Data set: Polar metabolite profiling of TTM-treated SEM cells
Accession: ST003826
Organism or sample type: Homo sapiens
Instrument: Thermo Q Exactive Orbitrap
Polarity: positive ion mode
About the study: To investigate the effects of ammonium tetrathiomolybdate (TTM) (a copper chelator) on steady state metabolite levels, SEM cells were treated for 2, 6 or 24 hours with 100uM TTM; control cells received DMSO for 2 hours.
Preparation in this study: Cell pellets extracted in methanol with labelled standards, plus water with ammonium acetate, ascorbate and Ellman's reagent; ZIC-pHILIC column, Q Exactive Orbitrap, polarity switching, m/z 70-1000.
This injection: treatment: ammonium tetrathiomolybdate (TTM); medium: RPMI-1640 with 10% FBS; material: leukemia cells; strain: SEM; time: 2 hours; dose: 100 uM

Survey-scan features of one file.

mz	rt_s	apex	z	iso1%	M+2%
546.805	1135	2.7e5	-	-	-
608.779	1135	2.3e5	-	-	-
652.769	1135	2.1e5	-	-	-
714.769	1135	1.9e5	-	-	-
798.751	1135	1.5e5	-	-	-
788.791	1135	1.1e5	-	-	-
922.753	1135	1.0e5	-	-	-
852.766	1135	9.4e4	-	-	-
155.082	1135	8.9e4	-	-	-
673.808	1135	8.4e4	-	-	-
842.714	1135	8.1e4	-	-	-
169.134	1135	7.9e4	-	-	-
714.742	1135	7.8e4	-	-	-
816.788	1135	7.5e4	-	-	-
630.786	1136	2.5e5	-	-	-
586.823	1136	2.3e5	-	-	-
670.805	1136	2.1e5	-	-	-
838.770	1136	1.4e5	-	-	-
736.752	1136	1.3e5	-	-	-
178.123	1136	1.2e5	-	-	-
776.768	1136	1.1e5	-	-	-
780.717	1136	1.0e5	-	-	-
102.092	1136	7.5e4	-	-	-
144.922	1137	2.1e5	-	-	-
144.918	1137	7.6e4	-	-	-
568.786	1139	5.3e5	-	-	-
502.840	1139	2.6e5	-	-	-
608.805	1139	2.4e5	-	-	-
542.859	1139	2.0e5	-	-	-
252.049	1139	1.1e5	-	-	-
464.820	1139	1.0e5	-	-	-
814.725	1139	8.9e4	-	-	-
502.814	1140	6.0e5	-	-	-
440.839	1140	4.6e5	-	-	-
480.858	1140	3.1e5	-	-	-
524.822	1140	2.9e5	-	-	-
692.786	1140	2.0e5	-	-	-
674.750	1140	2.0e5	-	-	-
436.842	1140	1.9e5	-	-	-
664.795	1140	1.2e5	-	-	-
398.847	1140	1.2e5	-	-	-
198.150	1140	1.2e5	-	-	-
754.787	1140	1.1e5	-	-	-
796.690	1140	9.9e4	-	-	-
752.725	1140	8.6e4	-	-	-
169.170	1140	8.0e4	-	-	-
336.873	1140	7.6e4	-	-	-
224.913	1141	7.3e5	-	-	-
418.858	1141	6.0e5	-	-	-
518.788	1141	3.7e5	-	-	-
312.893	1141	2.8e5	-	-	-
330.877	1141	2.4e5	-	-	-
668.743	1141	2.3e5	-	-	-
540.797	1141	2.0e5	-	-	-
690.724	1141	1.9e5	-	-	-
624.752	1141	1.7e5	-	-	-
648.822	1141	1.7e5	-	-	-
730.743	1141	1.7e5	-	-	-
602.797	1141	1.7e5	-	-	-
562.779	1141	1.6e5	-	-	-
646.761	1141	1.6e5	-	-	-
686.779	1141	1.5e5	-	-	-
564.841	1141	1.4e5	-	-	-
854.742	1141	1.2e5	-	-	-
280.137	1141	1.1e5	-	-	-
786.735	1141	1.0e5	-	-	-
770.760	1141	9.3e4	-	-	-
167.107	1141	7.9e4	-	-	-
836.707	1141	7.9e4	-	-	-
268.903	1142	3.9e5	-	-	-
584.760	1142	3.7e5	-	-	-
228.910	1142	1.8e5	-	-	-
396.875	1142	1.6e5	-	-	-
708.761	1142	1.6e5	-	-	-
237.197	1142	1.5e5	-	-	-
184.061	1142	1.4e5	-	-	-
748.778	1142	1.4e5	-	-	-
184.074	1142	1.4e5	-	-	-
558.833	1142	1.4e5	-	-	-
160.894	1142	1.1e5	-	-	-
352.847	1142	8.9e4	-	-	-
452.816	1142	8.2e4	-	-	-
478.796	1143	7.6e5	1	6	14
456.814	1143	2.7e5	-	-	-
374.828	1143	2.3e5	-	-	-
496.832	1143	2.2e5	-	-	-
624.778	1143	1.9e5	-	-	-
662.734	1143	1.9e5	-	-	-
518.814	1143	1.8e5	-	-	-
724.735	1143	1.8e5	-	-	-
414.821	1143	1.5e5	-	-	-
706.699	1143	1.4e5	-	-	-
580.814	1143	1.3e5	-	-	-
870.718	1143	7.5e4	-	-	-
144.934	1144	2.4e5	-	-	-
421.175	1144	1.1e5	-	-	-
346.851	1144	1.0e5	-	-	-
186.919	1146	2.9e5	-	-	-
536.761	1146	8.6e4	-	-	-
251.055	1147	9.9e4	-	-	-
210.090	1147	9.7e4	-	-	-
138.920	1147	8.8e4	-	-	-
420.320	1147	8.8e4	-	-	-
428.798	1148	6.4e5	-	-	-
350.849	1148	5.2e5	-	-	-
494.770	1148	4.8e5	-	-	-
308.857	1148	4.1e5	-	-	-
434.831	1148	3.4e5	-	-	-
366.823	1148	3.0e5	-	-	-
202.893	1148	2.9e5	-	-	-
450.806	1148	2.5e5	-	-	-
600.734	1148	2.3e5	-	-	-
534.763	1148	2.2e5	-	-	-
472.788	1148	2.1e5	-	-	-
328.867	1148	1.8e5	-	-	-
430.795	1148	1.5e5	-	-	-
512.806	1148	1.4e5	-	-	-
678.708	1148	1.4e5	-	-	-
640.752	1148	1.4e5	-	-	-
574.807	1148	1.4e5	-	-	-
466.780	1148	1.3e5	-	-	-
684.717	1148	1.3e5	-	-	-
344.841	1148	1.3e5	-	-	-
718.726	1148	1.2e5	-	-	-
412.849	1148	1.1e5	-	-	-
496.768	1148	1.1e5	-	-	-
746.718	1148	1.1e5	-	-	-
656.726	1148	9.9e4	-	-	-
446.770	1148	9.4e4	-	-	-
762.691	1148	9.2e4	-	-	-
216.868	1149	5.2e5	-	-	-
324.831	1149	2.9e5	-	-	-
444.772	1149	2.7e5	-	-	-
144.923	1149	2.5e5	-	-	-
80.954	1149	2.4e5	-	-	-
556.770	1149	1.5e5	-	-	-
218.867	1149	1.2e5	-	-	-
244.884	1149	1.2e5	-	-	-
612.762	1149	1.1e5	-	-	-
512.742	1149	1.0e5	-	-	-
260.858	1149	1.0e5	-	-	-
722.672	1149	8.7e4	-	-	-
96.928	1150	3.1e5	-	-	-
198.923	1150	9.8e4	-	-	-
298.814	1152	4.3e5	-	-	-
240.887	1152	2.2e5	-	-	-
284.877	1152	1.4e5	-	-	-
300.812	1152	1.3e5	-	-	-
160.909	1152	1.3e5	-	-	-
147.169	1152	1.3e5	-	-	-
526.718	1152	1.2e5	-	-	-
119.090	1152	1.2e5	-	-	-
428.822	1152	1.1e5	-	-	-
75.056	1152	9.5e4	-	-	-
566.710	1152	7.9e4	-	-	-
388.805	1153	8.1e5	-	-	-
338.807	1153	3.6e5	-	-	-
510.744	1153	3.1e5	-	-	-
404.779	1153	3.1e5	-	-	-
243.981	1153	2.1e5	-	-	-
171.138	1153	1.8e5	-	-	-
390.803	1153	1.8e5	-	-	-
550.736	1153	1.6e5	-	-	-
578.753	1153	1.5e5	-	-	-
534.788	1153	1.5e5	-	-	-
488.762	1153	1.4e5	-	-	-
702.753	1153	1.4e5	-	-	-
159.158	1153	1.3e5	-	-	-
594.727	1153	1.2e5	-	-	-
680.770	1153	1.2e5	-	-	-
382.797	1153	1.2e5	-	-	-
596.789	1153	1.2e5	-	-	-
340.805	1153	1.1e5	-	-	-
634.744	1153	1.1e5	-	-	-
429.241	1153	1.1e5	-	-	-
164.898	1153	1.0e5	-	-	-
740.709	1153	1.0e5	-	-	-
700.690	1153	9.9e4	-	-	-
160.908	1153	9.7e4	-	-	-
406.777	1153	9.5e4	-	-	-
640.726	1153	9.1e4	-	-	-
528.780	1153	7.8e4	-	-	-
616.708	1154	1.6e5	-	-	-
618.770	1154	1.1e5	-	-	-
632.681	1154	8.7e4	-	-	-
199.181	1155	1.1e5	-	-	-
230.140	1155	9.6e4	-	-	-
572.744	1155	8.4e4	-	-	-
98.072	1156	9.1e4	-	-	-
186.197	1157	3.9e5	-	-	-
160.181	1157	2.8e5	-	-	-
155.107	1157	1.6e5	-	-	-
154.123	1157	1.0e5	-	-	-
266.152	1157	8.2e4	-	-	-
159.150	1159	1.1e5	-	-	-
473.266	1159	1.0e5	-	-	-
170.118	1160	1.4e5	-	-	-
142.050	1165	8.5e4	-	-	-
179.036	1168	2.5e5	-	-	-
226.181	1181	1.3e5	-	-	-
